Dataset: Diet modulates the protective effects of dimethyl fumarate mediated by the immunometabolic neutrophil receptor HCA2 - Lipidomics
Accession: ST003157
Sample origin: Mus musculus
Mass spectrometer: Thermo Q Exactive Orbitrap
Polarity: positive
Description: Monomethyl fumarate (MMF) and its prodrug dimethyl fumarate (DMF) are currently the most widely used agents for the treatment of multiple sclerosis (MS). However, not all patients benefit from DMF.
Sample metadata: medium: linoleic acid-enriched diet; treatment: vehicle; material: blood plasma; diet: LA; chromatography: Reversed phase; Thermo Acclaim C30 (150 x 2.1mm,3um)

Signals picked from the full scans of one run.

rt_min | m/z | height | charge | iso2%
1.18 | 914.546 | 1.2e7 | 2 | -
1.18 | 936.559 | 6.3e6 | - | -
1.18 | 958.565 | 3.7e6 | - | -
1.20 | 606.364 | 1.7e7 | 2 | -
1.20 | 752.443 | 1.5e7 | - | -
1.20 | 543.001 | 1.4e7 | - | -
1.20 | 529.308 | 1.4e7 | 3 | -
1.20 | 773.953 | 1.2e7 | - | -
1.20 | 871.021 | 1.2e7 | - | -
1.20 | 892.532 | 1.0e7 | 2 | -
1.20 | 840.496 | 8.7e6 | - | -
1.20 | 513.316 | 8.1e6 | - | -
1.20 | 588.343 | 7.9e6 | - | -
1.20 | 780.452 | 7.8e6 | - | -
1.20 | 795.967 | 7.7e6 | 2 | -
1.20 | 562.339 | 7.6e6 | 2 | -
1.20 | 1150.671 | 7.2e6 | - | -
1.20 | 912.530 | 6.7e6 | - | -
1.20 | 1106.645 | 6.2e6 | - | -
1.20 | 730.430 | 6.1e6 | 2 | -
1.20 | 824.478 | 5.8e6 | - | -
1.20 | 818.483 | 5.5e6 | - | -
1.20 | 674.410 | 5.2e6 | 3 | -
1.20 | 736.427 | 5.0e6 | - | -
1.20 | 1062.618 | 5.0e6 | - | -
1.20 | 514.967 | 4.7e6 | - | -
1.20 | 1282.748 | 3.7e6 | - | -
1.23 | 718.906 | 1.7e7 | - | -
1.23 | 806.959 | 1.7e7 | 2 | -
1.23 | 784.945 | 1.7e7 | 2 | -
1.23 | 726.894 | 1.7e7 | - | -
1.23 | 674.881 | 1.6e7 | 2 | -
1.23 | 652.867 | 1.3e7 | 2 | -
1.23 | 814.945 | 1.3e7 | 2 | -
1.23 | 828.971 | 1.3e7 | 2 | -
1.23 | 660.855 | 1.2e7 | 2 | -
1.23 | 558.658 | 1.1e7 | 3 | -
1.23 | 851.484 | 1.1e7 | - | -
1.23 | 793.433 | 1.1e7 | 1 | -
1.23 | 481.257 | 1.0e7 | - | -
1.23 | 836.959 | 9.8e6 | 2 | -
1.23 | 563.982 | 9.3e6 | 3 | -
1.23 | 437.231 | 9.0e6 | - | -
1.23 | 683.370 | 8.3e6 | 2 | -
1.23 | 525.284 | 8.2e6 | - | -
1.23 | 705.383 | 7.7e6 | 2 | -
1.23 | 544.318 | 7.2e6 | - | -
1.23 | 872.997 | 7.2e6 | 2 | -
1.23 | 603.019 | 6.8e6 | 3 | -
1.23 | 578.658 | 6.4e6 | - | -
1.23 | 895.509 | 6.0e6 | - | -
1.23 | 859.473 | 5.9e6 | 2 | -
1.23 | 639.344 | 5.7e6 | - | -
1.23 | 903.499 | 5.6e6 | - | -
1.23 | 754.419 | 5.3e6 | - | -
1.23 | 732.404 | 4.9e6 | - | -
1.23 | 657.360 | 4.7e6 | - | -
1.23 | 617.359 | 4.6e6 | - | -
1.23 | 1326.773 | 4.5e6 | - | -
1.23 | 608.343 | 3.3e6 | 3 | -
1.26 | 891.446 | 1.7e7 | 1 | -
1.26 | 1551.857 | 1.1e7 | 1 | -
1.26 | 1111.598 | 9.2e6 | - | -
1.26 | 1567.829 | 9.1e6 | 1 | 47
1.26 | 613.334 | 8.7e6 | - | -
1.26 | 963.525 | 7.5e6 | 2 | -
1.26 | 741.385 | 7.3e6 | - | -
1.26 | 608.841 | 6.6e6 | - | -
1.26 | 850.985 | 6.1e6 | 1 | -
1.26 | 1655.881 | 6.0e6 | 1 | -
1.26 | 1016.040 | 6.0e6 | - | -
1.26 | 1639.907 | 4.7e6 | 1 | -
1.26 | 1683.933 | 4.5e6 | - | -
1.26 | 718.381 | 3.1e6 | - | -
1.29 | 913.460 | 1.8e7 | 2 | -
1.29 | 1243.675 | 1.8e7 | 1 | -
1.29 | 1303.676 | 1.7e7 | 1 | -
1.29 | 1259.648 | 1.7e7 | 1 | -
1.29 | 1331.726 | 1.7e7 | 1 | -
1.29 | 1391.727 | 1.7e7 | 1 | -
1.29 | 1435.752 | 1.6e7 | 1 | -
1.29 | 971.512 | 1.6e7 | 2 | -
1.29 | 1287.700 | 1.5e7 | 1 | 26
1.29 | 1199.649 | 1.4e7 | 1 | -
1.29 | 1347.700 | 1.4e7 | 1 | 35
1.29 | 1479.780 | 1.4e7 | 1 | -
1.29 | 941.514 | 1.4e7 | 2 | -
1.29 | 671.318 | 1.3e7 | 2 | -
1.29 | 1155.625 | 1.3e7 | 1 | -
1.29 | 693.332 | 1.3e7 | - | -
1.29 | 1507.832 | 1.3e7 | 1 | 42
1.29 | 611.319 | 1.3e7 | - | -
1.29 | 1523.804 | 1.1e7 | 1 | -
1.29 | 619.306 | 1.1e7 | - | -
1.29 | 935.975 | 1.0e7 | 2 | -
1.29 | 1611.855 | 1.0e7 | 1 | -
1.29 | 1215.624 | 9.9e6 | 1 | -
1.29 | 829.433 | 9.2e6 | - | -
1.29 | 845.406 | 8.8e6 | - | -
1.29 | 1083.546 | 7.4e6 | - | -
1.29 | 569.309 | 7.3e6 | - | -
1.29 | 801.381 | 7.3e6 | - | -
1.29 | 957.488 | 7.1e6 | - | -
1.29 | 873.460 | 6.7e6 | 1 | -
1.29 | 785.407 | 6.5e6 | - | -
1.29 | 933.458 | 6.1e6 | - | -
1.29 | 1067.568 | 5.9e6 | - | -
1.29 | 1127.572 | 5.9e6 | - | -
1.29 | 585.283 | 5.4e6 | - | -
1.29 | 629.308 | 5.3e6 | - | -
1.29 | 1596.884 | 5.1e6 | - | -
1.29 | 745.410 | 4.5e6 | - | -
1.29 | 673.334 | 3.7e6 | - | -
1.29 | 593.335 | 3.3e6 | - | -
1.33 | 1463.804 | 1.7e7 | 1 | -
1.33 | 1419.780 | 1.6e7 | 1 | 32
1.33 | 727.395 | 1.2e7 | - | -
1.33 | 1171.599 | 1.0e7 | - | -
1.33 | 837.961 | 7.1e6 | - | -
1.33 | 880.984 | 7.1e6 | 2 | -
1.33 | 793.935 | 6.6e6 | - | -
1.33 | 868.505 | 4.4e6 | - | -
1.37 | 571.683 | 1.6e7 | - | -
1.37 | 871.526 | 4.0e6 | - | -
1.37 | 536.993 | 2.8e6 | - | -
1.41 | 315.078 | 1.4e7 | - | -
1.41 | 337.060 | 6.9e6 | - | -
1.41 | 331.042 | 5.2e6 | 1 | -
1.41 | 1194.699 | 3.6e6 | - | -
1.41 | 395.267 | 2.1e6 | - | -
1.47 | 293.096 | 6.9e6 | - | -
1.53 | 471.185 | 1.1e7 | 1 | 10
1.53 | 504.168 | 5.2e6 | - | -
1.53 | 443.237 | 5.0e6 | 1 | -
1.53 | 412.243 | 3.6e6 | - | -
1.53 | 865.048 | 1.7e6 | - | -
1.53 | 302.017 | 1.5e6 | - | -
1.53 | 886.558 | 1.4e6 | 2 | -
1.53 | 369.261 | 1.2e6 | - | -
1.53 | 820.521 | 1.1e6 | - | -
1.57 | 427.263 | 1.2e7 | 1 | -
1.57 | 512.331 | 1.3e6 | - | -
1.57 | 295.224 | 1.2e6 | - | -
1.57 | 842.533 | 1.2e6 | 2 | -
1.57 | 536.331 | 1.1e6 | - | -
1.57 | 641.076 | 6.0e5 | 3 | -
1.57 | 277.214 | 5.0e5 | - | -
1.57 | 656.087 | 4.4e5 | - | -
1.57 | 612.395 | 3.5e5 | - | -
1.61 | 353.227 | 3.6e6 | 1 | -
1.61 | 501.285 | 1.8e6 | 1 | -
1.61 | 369.201 | 1.6e6 | 1 | -
1.61 | 289.105 | 1.2e6 | - | -
1.61 | 389.154 | 9.6e5 | - | -
1.61 | 335.146 | 8.0e5 | - | -
1.61 | 552.326 | 7.9e5 | - | -
1.61 | 405.128 | 4.7e5 | - | -
1.61 | 558.313 | 3.9e5 | - | -
1.61 | 302.147 | 3.7e5 | - | -
1.61 | 534.314 | 3.5e5 | - | -
1.63 | 471.264 | 7.6e5 | - | -
1.63 | 629.148 | 5.3e5 | - | -
1.63 | 704.041 | 3.6e5 | - | -
1.63 | 695.093 | 3.4e5 | - | -
1.63 | 627.071 | 3.4e5 | - | -
1.63 | 264.194 | 3.2e5 | - | -
1.68 | 538.347 | 2.4e6 | 1 | -
1.68 | 866.054 | 4.4e5 | - | -
1.68 | 435.211 | 4.0e5 | - | -
1.68 | 576.303 | 3.6e5 | - | -
1.71 | 856.043 | 5.9e5 | - | -
1.71 | 834.029 | 3.4e5 | - | -
1.71 | 653.455 | 3.4e5 | - | -
1.75 | 344.277 | 5.4e6 | 1 | -
1.75 | 409.253 | 2.4e6 | 1 | -
1.75 | 425.227 | 2.1e6 | - | -
1.75 | 753.471 | 1.1e6 | - | -
1.75 | 877.554 | 7.1e5 | 2 | -
1.75 | 793.496 | 5.2e5 | - | -
1.75 | 792.494 | 4.7e5 | - | -
1.75 | 697.444 | 4.2e5 | - | -
1.75 | 709.121 | 4.1e5 | - | -
1.75 | 411.269 | 3.6e5 | - | -
1.75 | 789.501 | 3.2e5 | - | -
1.78 | 879.541 | 3.0e6 | 1 | 13
1.78 | 754.345 | 5.7e5 | - | -
1.78 | 776.327 | 5.3e5 | - | -
1.78 | 349.015 | 4.8e5 | - | -
1.78 | 900.068 | 4.8e5 | - | -
1.78 | 694.780 | 4.5e5 | - | -
1.78 | 845.859 | 4.5e5 | - | -
1.78 | 343.293 | 4.1e5 | - | -
1.78 | 815.506 | 4.1e5 | - | -
1.78 | 988.627 | 3.7e5 | - | -
1.78 | 919.905 | 3.5e5 | - | -
1.78 | 664.759 | 3.4e5 | - | -
1.78 | 650.083 | 3.3e5 | - | -
1.78 | 549.332 | 3.2e5 | - | -
1.81 | 478.230 | 9.0e6 | 1 | -
1.81 | 422.264 | 3.6e6 | 1 | -
1.81 | 403.183 | 1.7e6 | 1 | -
1.81 | 901.524 | 1.6e6 | - | -
1.81 | 484.300 | 1.1e6 | 1 | -
1.81 | 833.528 | 9.2e5 | - | -
1.81 | 665.095 | 8.7e5 | 3 | -
1.81 | 807.256 | 6.6e5 | - | -
1.81 | 680.106 | 6.4e5 | - | -
1.81 | 650.420 | 6.3e5 | - | -
1.81 | 635.745 | 6.2e5 | 3 | -
1.81 | 944.602 | 6.0e5 | - | -
1.81 | 831.519 | 5.7e5 | 1 | -
1.81 | 769.443 | 5.2e5 | 1 | -
1.81 | 934.580 | 5.1e5 | - | -
1.81 | 388.303 | 3.9e5 | - | -
1.81 | 921.578 | 3.9e5 | - | -
1.85 | 754.476 | 7.1e5 | - | -
1.85 | 540.362 | 5.9e5 | - | -
1.85 | 398.227 | 4.0e5 | - | -
1.85 | 812.017 | 3.2e5 | - | -
1.88 | 466.289 | 2.6e6 | 1 | -
1.88 | 370.292 | 8.6e5 | - | -
1.88 | 337.232 | 5.0e5 | - | -
1.88 | 724.468 | 3.5e5 | - | -
1.92 | 534.315 | 5.4e5 | - | -
1.92 | 694.445 | 4.3e5 | - | -
1.92 | 488.271 | 4.2e5 | - | -
1.96 | 335.216 | 1.7e6 | 1 | -
1.96 | 351.190 | 1.0e6 | 1 | -
1.96 | 413.283 | 5.2e5 | - | -
1.96 | 510.315 | 5.2e5 | 1 | -
1.96 | 318.237 | 3.7e5 | - | -
1.96 | 415.201 | 3.4e5 | - | -
1.99 | 439.273 | 1.1e6 | - | -
2.01 | 679.434 | 6.5e5 | 1 | -
2.09 | 536.331 | 5.5e5 | 1 | -
2.12 | 305.245 | 5.4e5 | - | -
2.14 | 492.305 | 9.6e5 | - | -
2.14 | 560.330 | 6.1e5 | 1 | -
2.14 | 514.288 | 5.4e5 | - | -
2.14 | 867.542 | 3.8e5 | - | -
2.14 | 881.041 | 3.6e5 | 1 | -
2.17 | 542.320 | 1.0e7 | - | -
2.17 | 372.308 | 6.1e6 | 1 | -
2.17 | 394.328 | 1.6e6 | 1 | -
2.17 | 878.564 | 9.4e5 | 2 | -
2.17 | 580.276 | 7.8e5 | - | -
2.17 | 567.323 | 6.6e5 | - | -
2.17 | 544.327 | 6.0e5 | - | -
2.17 | 651.089 | 5.6e5 | - | -
2.17 | 505.229 | 4.8e5 | - | -
2.17 | 903.053 | 4.5e5 | - | -
2.17 | 914.062 | 4.0e5 | - | -
2.19 | 455.269 | 1.3e7 | 1 | 4
2.19 | 564.302 | 1.9e6 | 1 | -
2.19 | 901.076 | 7.3e5 | 1 | -
2.19 | 919.564 | 3.7e5 | - | -
2.19 | 913.811 | 3.4e5 | - | -
2.22 | 739.492 | 2.3e6 | - | -
2.22 | 835.541 | 7.3e5 | - | -
2.22 | 755.466 | 6.5e5 | - | -
2.22 | 860.535 | 6.0e5 | 3 | -
2.22 | 892.553 | 6.0e5 | - | -
2.22 | 804.251 | 3.8e5 | - | -
2.26 | 540.302 | 5.2e6 | 1 | -
2.26 | 856.550 | 1.6e6 | 2 | -
2.26 | 481.229 | 1.5e6 | - | -
2.26 | 858.274 | 6.0e5 | - | -
2.26 | 361.271 | 5.9e5 | - | -
2.28 | 957.586 | 1.4e7 | 1 | 20
2.28 | 450.295 | 9.4e6 | 1 | -
2.28 | 506.261 | 8.2e6 | 1 | -
2.28 | 431.214 | 7.9e6 | 1 | -
2.28 | 1007.601 | 3.8e6 | 1 | -
2.28 | 835.288 | 1.3e6 | - | -
2.28 | 500.310 | 1.3e6 | - | -
2.28 | 766.479 | 7.1e5 | - | -
2.28 | 836.511 | 6.1e5 | - | -
2.33 | 506.321 | 1.5e6 | - | -
2.33 | 621.300 | 1.2e6 | - | -
2.33 | 892.302 | 8.2e5 | - | -
2.33 | 781.486 | 5.9e5 | - | -
2.37 | 983.601 | 1.2e7 | 1 | -
2.37 | 1033.617 | 4.5e6 | - | -
2.37 | 1057.616 | 3.9e6 | - | -
2.37 | 914.572 | 1.4e6 | - | -
2.37 | 603.289 | 1.3e6 | - | -
2.42 | 516.303 | 1.8e7 | 1 | -
2.42 | 1009.616 | 1.3e7 | 1 | -
2.42 | 1083.632 | 7.7e6 | - | -
2.42 | 590.318 | 7.1e6 | 1 | -
2.42 | 457.230 | 6.6e6 | - | -
2.42 | 532.276 | 4.0e6 | 1 | -
2.42 | 756.474 | 8.7e5 | - | -
2.47 | 1035.633 | 1.6e7 | 1 | -
2.47 | 476.310 | 9.4e6 | 1 | -
2.47 | 1059.632 | 7.2e6 | - | -
2.47 | 512.332 | 4.5e6 | - | -
2.47 | 869.207 | 2.0e6 | 3 | -
2.47 | 744.967 | 1.1e6 | - | -
2.51 | 566.319 | 1.2e7 | - | -
2.51 | 1111.663 | 9.8e6 | 1 | -
2.56 | 1085.647 | 1.6e7 | 1 | -
2.56 | 526.326 | 1.0e7 | - | -
2.56 | 839.857 | 2.0e6 | - | -
2.60 | 1604.975 | 4.2e6 | - | -
2.64 | 502.289 | 1.1e7 | - | -
2.64 | 898.558 | 4.1e6 | 3 | -
2.64 | 1321.312 | 3.9e6 | - | -
2.64 | 928.244 | 3.2e6 | - | -
2.64 | 854.530 | 2.3e6 | 3 | -
2.64 | 913.231 | 1.8e6 | 3 | -
2.68 | 482.321 | 1.2e7 | - | -
2.68 | 520.377 | 9.7e6 | - | -
2.68 | 1580.978 | 9.6e6 | 1 | 71
2.68 | 1062.150 | 2.8e6 | - | -
2.68 | 337.271 | 1.8e6 | - | -
2.70 | 478.289 | 8.4e6 | 1 | -
2.70 | 1001.652 | 3.3e6 | - | -
2.70 | 1581.474 | 3.2e6 | 2 | -
2.74 | 1077.620 | 4.2e6 | 1 | -
2.74 | 840.190 | 3.7e6 | - | -
2.74 | 884.217 | 3.0e6 | - | -
2.77 | 483.245 | 1.0e7 | 1 | -
2.77 | 558.291 | 7.9e6 | - | -
2.77 | 1090.682 | 5.1e6 | - | -
2.77 | 833.520 | 2.7e6 | - | -
2.77 | 536.294 | 1.7e6 | - | -
2.77 | 813.024 | 1.6e6 | - | -
2.81 | 789.495 | 5.3e6 | - | -
2.81 | 778.238 | 5.2e6 | - | -
2.81 | 1002.959 | 2.7e6 | - | -
2.81 | 822.514 | 2.5e6 | - | -
2.81 | 690.438 | 2.3e6 | - | -
2.81 | 1050.649 | 2.3e6 | - | -
2.81 | 822.767 | 1.6e6 | - | -
2.81 | 679.683 | 1.5e6 | - | -
2.81 | 834.534 | 1.5e6 | - | -
2.85 | 1037.646 | 1.2e7 | 1 | -
2.85 | 766.982 | 6.1e6 | 2 | -
2.85 | 756.476 | 5.7e6 | - | -
2.85 | 1113.675 | 5.0e6 | - | -
2.85 | 723.206 | 4.8e6 | - | -
2.85 | 756.225 | 4.7e6 | - | -
2.85 | 1067.685 | 4.5e6 | - | -
2.85 | 745.470 | 4.1e6 | - | -
2.85 | 755.974 | 3.3e6 | - | -
2.85 | 732.803 | 3.2e6 | 3 | -
2.85 | 733.961 | 3.1e6 | 2 | -
2.85 | 717.793 | 3.0e6 | - | -
2.85 | 811.007 | 3.0e6 | - | -
2.85 | 711.949 | 2.6e6 | - | -
2.85 | 745.721 | 2.0e6 | - | -
2.85 | 844.528 | 1.9e6 | - | -
2.85 | 833.269 | 1.8e6 | - | -
2.85 | 530.318 | 1.5e6 | - | -
2.85 | 945.601 | 1.3e6 | - | -
2.90 | 1091.693 | 9.3e6 | 1 | -
2.90 | 509.260 | 8.8e6 | - | -
2.90 | 528.340 | 5.3e6 | - | -
2.90 | 778.490 | 5.1e6 | - | -
2.90 | 767.231 | 4.8e6 | 2 | -
2.90 | 703.118 | 4.8e6 | 3 | -
2.90 | 659.092 | 4.6e6 | - | -
2.90 | 800.251 | 4.1e6 | - | -
2.90 | 688.442 | 4.0e6 | 3 | -
2.90 | 400.339 | 3.7e6 | - | -
2.90 | 811.259 | 3.1e6 | - | -
2.90 | 1116.697 | 3.1e6 | - | -
2.90 | 788.995 | 2.7e6 | - | -
2.90 | 1002.290 | 2.7e6 | - | -
2.90 | 679.431 | 2.6e6 | - | -
2.90 | 1024.148 | 2.4e6 | - | -
2.90 | 747.478 | 2.0e6 | - | -
2.90 | 1046.161 | 2.0e6 | - | -
2.95 | 928.580 | 9.4e6 | 3 | -
2.95 | 811.511 | 9.2e6 | - | -
2.95 | 935.596 | 7.7e6 | 2 | -
2.95 | 673.767 | 6.8e6 | 3 | -
2.95 | 826.524 | 6.8e6 | - | -
2.95 | 534.291 | 6.4e6 | - | -
2.95 | 957.608 | 6.0e6 | 2 | -
2.95 | 734.213 | 5.6e6 | 2 | -
2.95 | 827.193 | 5.4e6 | - | -
2.95 | 644.417 | 5.1e6 | 3 | -
2.95 | 979.622 | 5.0e6 | 2 | -
2.95 | 712.200 | 4.0e6 | 2 | -
2.95 | 1001.633 | 3.9e6 | - | -
2.95 | 584.307 | 3.8e6 | - | -
2.95 | 972.604 | 3.7e6 | 3 | -
2.95 | 800.501 | 3.2e6 | 2 | -
2.95 | 789.245 | 3.0e6 | - | -
2.95 | 722.956 | 2.8e6 | - | -
2.95 | 988.622 | 2.6e6 | - | -
3.01 | 459.244 | 1.6e7 | 1 | -
3.01 | 891.570 | 1.4e7 | 2 | -
3.01 | 899.229 | 1.2e7 | 3 | -
3.01 | 869.558 | 1.2e7 | 2 | -
3.01 | 869.878 | 1.1e7 | 3 | -
3.01 | 913.904 | 1.0e7 | 3 | -
3.01 | 913.583 | 9.8e6 | 2 | -
